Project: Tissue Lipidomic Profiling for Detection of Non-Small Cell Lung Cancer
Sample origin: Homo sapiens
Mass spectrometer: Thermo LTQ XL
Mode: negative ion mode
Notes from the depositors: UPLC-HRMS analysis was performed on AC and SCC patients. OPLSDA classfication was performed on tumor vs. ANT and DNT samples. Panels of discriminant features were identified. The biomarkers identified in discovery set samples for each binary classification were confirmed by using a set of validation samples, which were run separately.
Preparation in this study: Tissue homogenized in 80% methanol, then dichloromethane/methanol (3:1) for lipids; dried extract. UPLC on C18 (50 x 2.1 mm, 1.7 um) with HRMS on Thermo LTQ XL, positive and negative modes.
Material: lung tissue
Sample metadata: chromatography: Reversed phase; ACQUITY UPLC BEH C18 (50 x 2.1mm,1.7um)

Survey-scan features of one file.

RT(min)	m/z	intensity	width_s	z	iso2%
13.41	849.6526	7.6e4	14	-	-
13.41	381.2791	7.1e4	20	-	-
13.41	736.5277	6.8e4	21	-	-
13.41	718.5367	6.6e4	16	-	-
13.41	922.5057	6.4e4	16	-	-
13.41	648.4680	6.4e4	13	-	-
13.41	906.6322	6.4e4	16	-	-
13.41	765.5845	6.2e4	19	-	-
13.41	662.5715	5.6e4	7	-	-
13.41	1057.0431	5.3e4	10	-	-
13.41	902.7038	5.1e4	16	-	-
13.41	313.2378	5.0e4	30	-	-
13.41	187.0246	4.4e4	20	-	-
13.43	868.6053	3.5e5	33	-	-
13.43	854.5903	3.3e5	23	1	-
13.43	856.6107	3.2e5	20	1	26
13.43	880.6871	2.1e5	9	1	-
13.43	840.5711	1.8e5	40	1	-
13.43	834.5275	1.7e5	27	-	-
13.43	705.5754	1.7e5	12	-	-
13.43	1179.7796	1.3e5	20	-	-
13.43	636.5927	1.0e5	7	-	-
13.43	959.0174	9.8e4	28	-	-
13.43	1198.8027	7.9e4	13	-	-
13.43	792.5529	7.8e4	36	-	-
13.43	600.4984	7.7e4	27	-	-
13.43	768.5899	7.0e4	18	-	-
13.43	131.0333	6.8e4	55	-	-
13.43	773.6470	6.4e4	17	-	-
13.43	1181.7934	6.2e4	17	-	-
13.43	911.5648	5.2e4	13	-	-
13.43	403.2632	5.2e4	20	-	-
13.43	1176.2889	4.5e4	7	-	-
13.43	1169.2827	4.4e4	16	2	-
13.45	824.6151	3.5e5	16	1	-
13.45	920.6745	3.4e5	13	1	-
13.45	843.6562	2.4e5	22	-	-
13.45	790.5949	2.0e5	27	1	-
13.45	459.3258	2.0e5	29	-	-
13.45	774.5366	1.7e5	37	-	-
13.45	882.6230	1.2e5	23	1	-
13.45	938.6848	1.1e5	16	1	-
13.45	775.5937	1.1e5	11	-	-
13.45	1145.0941	1.1e5	16	1	86
13.45	762.5636	9.3e4	23	-	-
13.45	947.6935	7.8e4	12	-	-
13.45	1182.7936	7.5e4	10	-	-
13.45	852.6554	7.5e4	14	-	-
13.45	688.5869	7.2e4	31	-	-
13.45	992.7178	4.8e4	20	-	-
13.45	223.1329	3.8e4	11	-	-
13.48	814.5584	4.4e5	33	1	-
13.48	777.9616	4.4e5	34	2	-
13.48	121.0027	4.0e5	184	-	-
13.48	742.5381	4.0e5	36	-	-
13.48	894.6208	3.5e5	16	1	-
13.48	787.5315	3.1e5	31	-	-
13.48	802.5585	2.7e5	36	1	-
13.48	835.5320	2.3e5	28	-	-
13.48	726.5435	2.1e5	42	1	-
13.48	749.5329	2.0e5	28	-	-
13.48	894.6603	1.5e5	10	-	-
13.48	1184.2995	1.2e5	24	1	-
13.48	867.5936	1.1e5	24	-	-
13.48	913.5806	1.1e5	30	1	-
13.48	632.5969	9.5e4	11	-	-
13.48	761.5146	8.2e4	27	-	-
13.48	762.9429	7.9e4	33	2	-
13.48	424.3295	7.6e4	17	-	-
13.48	103.0383	5.9e4	21	-	-
13.48	816.6128	5.4e4	17	-	-
13.48	928.6765	5.0e4	11	-	-
13.50	668.5745	5.1e5	12	-	-
13.50	775.5483	4.8e5	32	1	-
13.50	695.5938	3.9e5	12	-	-
13.50	861.5486	3.5e5	28	1	-
13.50	836.5414	3.0e5	28	1	-
13.50	959.5226	2.8e5	23	2	-
13.50	813.5466	2.7e5	36	-	-
13.50	700.6017	1.9e5	10	1	51
13.50	1178.7761	1.8e5	21	-	-
13.50	869.6098	1.6e5	29	-	-
13.50	716.5228	1.6e5	29	1	-
13.50	701.5336	1.3e5	36	-	-
13.50	1152.7610	1.0e5	22	-	-
13.50	1170.7896	8.5e4	32	-	-
13.50	920.6344	6.3e4	26	-	-
13.50	878.4973	6.1e4	18	-	-
13.52	887.5596	4.2e5	28	1	-
13.52	863.5637	4.0e5	28	-	-
13.52	778.6160	2.6e5	10	1	-
13.52	1187.7466	2.2e5	19	1	24
13.52	505.3313	1.5e5	21	-	-
13.52	727.6203	1.3e5	11	1	-
13.52	762.5281	9.1e4	44	-	-
13.52	772.5492	7.0e4	42	-	-
13.52	714.5430	6.9e4	24	-	-
13.52	1079.7287	6.2e4	6	-	-
13.54	704.6188	4.9e5	14	1	14
13.54	913.6620	4.0e5	13	1	18
13.54	785.6504	3.2e5	8	1	-
13.54	720.5752	3.1e5	9	1	-
13.54	1004.7247	2.8e5	8	1	-
13.54	866.5889	2.5e5	27	-	-
13.54	768.5510	2.1e5	37	1	-
13.54	642.5588	2.1e5	8	1	36
13.54	1176.1776	1.7e5	15	-	-
13.54	1177.2939	9.3e4	18	2	-
13.54	694.5949	9.0e4	16	-	-
13.54	837.6423	7.9e4	8	-	-
13.54	1148.0919	6.5e4	20	-	-
13.54	721.6080	5.5e4	6	-	-
13.54	211.4201	4.4e4	6	-	-
13.54	840.6107	4.0e4	20	-	-
13.58	669.5776	3.6e5	11	1	-
13.58	743.5430	2.1e5	33	-	-
13.58	630.5592	1.2e5	10	-	-
13.58	764.5798	1.1e5	24	-	-
13.59	700.5273	3.9e5	39	-	-
13.59	708.6160	3.6e5	13	-	-
13.59	684.6139	3.4e5	11	1	-
13.59	820.6437	2.3e5	12	1	-
13.59	760.5123	2.1e5	31	-	-
13.59	1087.1274	1.8e5	15	1	33
13.59	1086.1282	1.5e5	26	-	-
13.59	1085.1281	1.3e5	21	-	-
13.59	776.6001	1.3e5	15	1	-
13.59	672.5692	1.2e5	9	-	-
13.59	750.5832	1.1e5	10	1	-
13.59	752.5986	1.1e5	10	-	-
13.59	1105.0691	1.1e5	27	1	-
13.59	313.0778	7.5e4	5	-	-
13.59	1160.1644	5.7e4	14	-	-
13.59	708.5722	5.0e4	13	-	-
13.59	890.5889	4.9e4	18	-	-
13.61	948.7041	2.7e5	11	1	-
13.61	803.6260	2.5e5	30	1	-
13.61	890.6931	1.8e5	12	1	-
13.61	1177.1758	1.5e5	26	1	43
13.61	699.4970	1.5e5	50	-	-
13.61	223.0274	1.4e5	7	-	-
13.61	165.0395	1.1e5	7	-	-
13.61	239.0589	8.6e4	9	-	-
13.61	1158.1675	6.9e4	16	-	-
13.61	135.0184	4.9e4	30	-	-
13.61	169.9982	4.6e4	9	-	-
13.61	215.0198	3.6e4	9	-	-
13.63	960.5278	1.3e5	29	-	-
13.63	795.5727	1.2e5	46	-	-
13.63	1175.1777	1.1e5	20	-	-
13.63	757.6223	1.0e5	18	-	-
13.63	698.5840	9.8e4	12	-	-
13.63	1025.1605	8.4e4	20	-	-
13.63	725.6048	6.4e4	7	-	-
13.63	611.5435	5.0e4	35	-	-
13.65	730.5735	4.1e5	12	1	-
13.65	868.6868	2.4e5	9	1	-
13.65	790.9740	2.0e5	11	2	-
13.65	609.5562	9.5e4	39	-	-
13.65	1027.1599	9.4e4	20	-	-
13.65	144.0187	5.9e4	9	-	-
13.65	662.6083	4.8e4	11	-	-
13.68	1034.7353	2.4e5	11	1	33
13.68	671.4650	1.0e5	29	-	-
13.68	786.5989	9.0e4	9	-	-
13.68	796.6650	7.2e4	5	-	-
13.70	910.6585	2.5e5	9	1	-
13.70	624.5925	2.4e5	9	1	-
13.70	728.6397	1.4e5	8	-	-
13.70	729.6431	1.1e5	14	-	-
13.70	744.6093	8.1e4	5	-	-
13.70	836.6490	6.6e4	13	-	-
13.70	884.6399	6.5e4	8	-	-
13.70	697.4803	6.0e4	31	-	-
13.72	874.6955	5.0e5	15	-	-
13.72	888.6683	3.5e5	8	1	-
13.72	673.4803	1.9e5	52	1	-
13.72	789.9667	5.1e4	7	-	-
13.74	914.6854	2.6e5	17	1	-
13.74	723.4940	2.4e5	47	1	-
13.74	647.4645	2.0e5	67	-	-
13.74	774.5258	1.5e5	18	-	-
13.74	784.6149	1.4e5	14	-	-
13.74	702.6388	1.3e5	12	-	-
13.74	1044.7580	1.1e5	8	-	-
13.74	849.6914	9.5e4	9	-	-
13.74	1031.7312	6.6e4	6	-	-
13.74	227.0199	5.8e4	11	-	-
13.74	132.0286	5.3e4	22	-	-
13.78	736.6447	2.7e5	12	1	-
13.78	862.6544	2.0e5	8	1	-
13.78	938.6844	1.6e5	12	1	-
13.78	964.7004	1.1e5	6	-	-
13.78	958.5162	7.4e4	35	-	-
13.80	849.6601	3.6e5	19	1	37
13.80	731.6286	2.1e5	12	1	-
13.80	810.6300	1.8e5	17	1	-
13.80	173.1558	1.7e5	10	-	-
13.80	214.9239	1.5e5	11	-	-
13.80	975.6593	1.2e5	11	-	-
13.80	852.6584	1.2e5	8	-	-
13.80	215.1748	9.3e4	8	-	-
13.80	146.0443	9.1e4	7	-	-
13.80	173.4066	8.3e4	10	-	-
13.80	159.0297	7.0e4	39	-	-
13.80	338.1965	5.9e4	14	-	-
13.80	101.0227	3.7e4	12	-	-
13.82	835.6412	2.0e5	19	-	-
13.82	621.6004	2.0e5	10	-	-
13.82	1184.8048	2.0e5	9	2	-
13.82	903.7158	2.0e5	9	1	-
13.82	1055.7315	1.8e5	8	1	-
13.82	112.9818	1.5e5	11	-	-
13.82	1104.5651	9.4e4	49	-	-
13.82	901.7010	8.6e4	42	-	-
13.82	142.0494	4.6e4	15	-	-
13.84	787.6259	2.1e5	9	-	-
13.84	711.6139	1.8e5	12	-	-
13.84	826.6765	1.4e5	9	-	-
13.84	940.6996	1.1e5	13	-	-
13.84	702.5137	9.3e4	20	-	-
13.84	735.6254	6.7e4	12	-	-
13.84	1000.7345	6.5e4	15	-	-
13.84	1189.7631	6.4e4	30	-	-
13.84	689.6200	5.1e4	11	-	-
13.84	132.8662	4.4e4	10	-	-
13.86	620.5967	2.7e5	9	-	-
13.86	786.6238	2.5e5	12	-	-
13.86	107.0233	6.2e4	9	-	-
13.86	1163.7484	5.1e4	17	-	-
13.89	698.6288	4.3e5	11	1	12
13.89	696.6107	3.1e5	16	-	-
13.89	766.6170	1.7e5	12	1	-
13.89	976.7353	9.5e4	7	-	-
13.89	1087.1264	6.1e4	34	-	-
13.89	123.9004	3.3e4	12	-	-
13.91	850.6312	3.6e5	10	1	-
13.91	852.6467	2.7e5	5	-	-
13.91	882.7032	2.3e5	9	-	-
13.91	796.6246	9.7e4	17	-	-
13.91	1194.8074	8.5e4	9	-	-
13.91	764.6013	8.2e4	9	-	-
13.91	671.4648	7.5e4	38	-	-
13.91	700.4995	6.5e4	33	-	-
13.91	141.0187	3.6e4	11	-	-
13.93	770.6036	5.8e4	11	-	-
13.93	803.5633	5.6e4	12	-	-
13.93	1016.7235	5.4e4	25	-	-
13.95	810.6814	1.6e5	8	1	-
13.95	1031.7304	1.6e5	18	1	-
13.95	1057.7441	1.1e5	27	-	-
13.95	955.7015	7.8e4	13	-	-
13.95	949.7086	6.7e4	9	-	-
13.95	1001.7371	5.3e4	5	-	-
13.98	847.6615	3.0e5	11	-	-
13.98	848.6550	2.7e5	8	-	-
13.98	481.3314	6.0e4	51	-	-
13.98	877.6963	5.9e4	7	-	-
13.98	695.4648	4.2e4	28	-	-
13.98	681.5781	3.6e4	12	-	-
14.00	864.7138	7.2e4	10	-	-
14.02	774.6221	3.1e5	17	1	-
14.02	981.7155	1.1e5	11	-	-
14.02	910.6564	6.3e4	12	1	-
14.02	707.5918	4.2e4	5	-	-
14.04	1007.7307	2.5e5	10	1	-
14.04	950.7215	1.4e5	18	1	-
14.04	1105.0711	1.3e5	28	2	-
14.04	648.6287	8.5e4	10	-	-
14.04	897.7431	8.0e4	7	1	-
14.04	1186.7369	4.8e4	27	-	-
14.04	958.7247	4.6e4	8	-	-
14.06	133.9981	4.7e5	140	-	-
14.06	900.7048	4.1e5	15	1	17
14.06	738.6600	1.0e5	7	1	-
14.06	704.6156	7.7e4	6	-	-
14.06	675.4942	7.4e4	54	-	-
14.06	725.5091	4.6e4	25	-	-
14.06	231.9990	4.3e4	22	-	-
14.06	922.5061	3.0e4	8	-	-
14.09	848.6742	2.6e5	10	-	-
14.09	780.6315	2.5e5	14	1	-
14.09	701.5093	1.7e5	37	-	-
14.09	723.6242	8.4e4	16	-	-
14.09	702.6172	7.3e4	11	-	-
14.09	703.6210	6.2e4	10	-	-
14.09	763.5290	3.6e4	12	-	-
14.11	924.7115	3.8e5	10	1	40
14.11	976.7365	1.5e5	11	1	-
14.11	223.0274	1.2e5	8	-	-
14.11	658.5920	1.2e5	9	1	-
14.11	1071.7471	7.5e4	18	-	-
14.11	794.5979	5.4e4	10	-	-
14.11	295.2272	3.6e4	21	-	-
14.13	834.6379	4.1e5	9	1	-
14.13	778.6169	3.4e5	12	1	-
14.13	700.6004	2.4e5	8	1	15
14.13	634.6120	1.4e5	10	1	-
14.13	737.6088	1.4e5	18	-	-
14.13	814.6307	1.2e5	11	1	-
14.13	1002.7515	1.1e5	12	1	-
14.13	941.6955	1.0e5	12	1	-
14.13	1058.7494	7.8e4	19	-	-
14.13	207.9988	7.0e4	89	-	-
14.13	215.0197	5.6e4	55	-	-
14.13	187.0248	4.1e4	7	-	-
14.13	722.5125	3.6e4	6	-	-
14.15	758.6057	1.4e5	11	1	-
14.15	727.6198	1.1e5	9	-	-
14.15	1072.7524	8.3e4	17	-	-
14.15	666.0588	4.8e4	98	-	-
14.19	836.6515	2.2e5	10	1	-
14.19	952.7364	1.2e5	16	1	-
14.19	1097.7623	8.0e4	10	1	-
14.19	1083.7623	7.2e4	16	1	-
14.21	870.7025	4.2e5	8	1	-
14.21	652.6241	3.9e5	9	1	-
14.21	978.7515	1.3e5	16	1	-
14.21	704.6552	1.1e5	12	1	-
14.21	938.6875	5.6e4	14	1	-
14.21	130.0395	5.1e4	143	-	-
14.21	107.0234	4.3e4	17	-	-
14.21	1026.1626	3.6e4	10	-	-
14.23	746.6263	1.8e5	10	1	-
14.23	144.0188	4.6e4	77	-	-
14.23	407.1680	4.1e4	11	-	-
14.23	706.5592	3.8e4	14	-	-
14.23	1187.2508	3.4e4	16	-	-
14.23	707.5924	3.0e4	7	-	-
14.25	916.6998	2.8e5	12	1	17
14.25	890.6839	2.1e5	10	1	17
14.25	1033.7458	1.9e5	23	1	-
14.25	886.6545	8.0e4	23	1	-
14.25	751.6222	6.7e4	28	-	-
14.25	151.0134	6.5e4	70	-	-
14.25	1028.7681	6.4e4	20	1	-
14.25	995.6645	6.0e4	35	-	-
14.25	1188.2513	6.0e4	10	1	-
14.25	966.7165	5.2e4	11	-	-
14.25	834.5274	3.5e4	8	-	-
14.27	788.6382	3.2e5	11	1	-
14.27	737.6421	1.1e5	12	-	-
14.27	1059.7607	8.8e4	19	1	-
14.27	876.7236	3.7e4	8	-	-
14.30	957.7152	1.1e5	9	1	-
14.30	1157.1665	8.2e4	26	1	-
14.30	100.9319	5.0e4	38	-	-
14.30	1177.1768	4.2e4	10	1	-
14.30	803.1049	3.9e4	12	-	-
14.32	960.7411	4.4e5	10	1	29
14.32	648.6273	3.9e5	9	1	-
14.32	986.7566	2.8e5	10	1	-
14.32	738.6617	1.7e5	11	1	-
14.32	1048.7569	1.2e5	9	1	-
14.32	733.6452	1.1e5	12	1	-
14.32	942.7176	9.6e4	15	1	-
14.32	189.0071	8.0e4	92	-	-
14.32	955.7075	7.7e4	11	-	-
14.32	173.6599	6.0e4	7	-	-
14.32	213.0043	4.9e4	143	-	-
14.32	135.9694	4.1e4	15	-	-
14.32	142.0395	4.1e4	68	-	-
14.32	201.9883	3.9e4	96	-	-
14.32	776.4511	3.9e4	10	-	-
14.32	177.0040	3.8e4	51	-	-
14.34	683.6376	3.2e5	11	1	-
14.34	776.5403	2.1e5	11	1	-
14.34	126.9034	2.1e5	46	-	-
14.34	808.6120	2.0e5	16	-	-
14.34	855.6684	1.1e5	11	-	-
14.34	724.6448	8.3e4	10	-	-
14.34	672.6077	6.7e4	12	-	-
14.34	726.6594	5.4e4	8	-	-
14.34	1104.0627	5.3e4	35	-	-
14.34	803.5635	4.3e4	16	-	-
14.34	700.9070	3.8e4	32	-	-
14.34	1188.7510	3.7e4	15	-	-
14.34	132.8663	3.3e4	18	-	-
14.36	922.6553	4.0e4	34	-	-
14.36	122.0344	3.5e4	43	-	-
14.36	163.0135	3.2e4	43	-	-
14.36	724.9089	3.0e4	40	-	-
14.40	174.9547	3.2e5	190	-	-
14.40	158.9740	3.0e5	68	-	-
14.40	1035.7616	2.4e5	13	1	-
14.40	115.9191	2.3e5	56	-	-
14.40	1025.7617	4.9e4	16	-	-
14.40	207.9749	4.5e4	62	-	-
14.40	194.0094	4.0e4	11	-	-
14.40	818.5846	3.1e4	7	-	-
14.42	884.7192	1.5e5	7	-	-
14.42	777.9614	4.5e4	31	-	-
14.42	169.9982	3.3e4	75	-	-
14.42	163.0247	3.1e4	37	-	-
14.44	666.6390	1.6e5	9	1	-
14.44	1073.7619	8.7e4	14	1	-
14.44	1123.7788	8.7e4	11	1	66
14.44	692.6521	6.1e4	13	1	-
14.44	1149.7929	3.6e4	10	-	-
14.44	135.0184	3.2e4	8	-	-
